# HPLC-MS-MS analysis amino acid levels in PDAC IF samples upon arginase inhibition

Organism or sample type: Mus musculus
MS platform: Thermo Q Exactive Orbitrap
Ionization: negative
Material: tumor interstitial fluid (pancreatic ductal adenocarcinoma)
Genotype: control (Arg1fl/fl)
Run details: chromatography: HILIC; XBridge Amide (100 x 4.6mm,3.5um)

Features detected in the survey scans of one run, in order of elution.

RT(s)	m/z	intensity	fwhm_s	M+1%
641	88.9360	6.5e4	19	-
641	89.0315	2.9e4	10	-
641	244.0840	2.8e4	42	-
641	141.0318	2.1e4	10	-
641	89.4173	2.0e4	42	-
641	88.6345	1.9e4	21	-
642	98.9718	5.2e5	13	-
642	122.9853	4.3e4	56	-
642	188.0201	2.3e4	42	-
642	200.0198	1.5e4	20	-
644	125.9002	5.3e4	30	-
644	119.0394	2.5e4	50	-
644	112.9880	2.0e4	60	-
644	140.0176	1.7e4	26	-
645	243.0831	1.4e5	48	-
645	168.9908	2.0e4	35	-
646	140.9863	2.2e4	11	-
646	132.9544	2.2e4	11	-
646	133.0558	1.8e4	35	-
646	272.0903	1.5e4	23	-
648	61.0203	2.9e4	9	-
648	136.1013	2.5e4	36	-
648	277.1808	1.6e4	23	-
650	89.0338	5.5e4	14	-
650	425.1463	1.7e4	20	-
651	141.0116	9.3e4	76	-
651	220.0325	2.6e4	49	-
651	130.0924	1.8e4	18	-
653	103.0400	6.1e5	27	-
653	115.0037	3.2e5	56	4
653	171.0065	8.7e4	68	-
653	198.9085	8.2e4	12	-
653	133.0196	4.4e4	39	-
653	88.8493	2.8e4	30	-
653	329.0305	2.3e4	59	-
653	131.0462	1.6e4	45	-
653	177.9489	1.5e4	18	-
654	147.0299	4.1e5	53	-
654	158.9930	1.7e5	67	-
654	135.0184	5.8e4	47	-
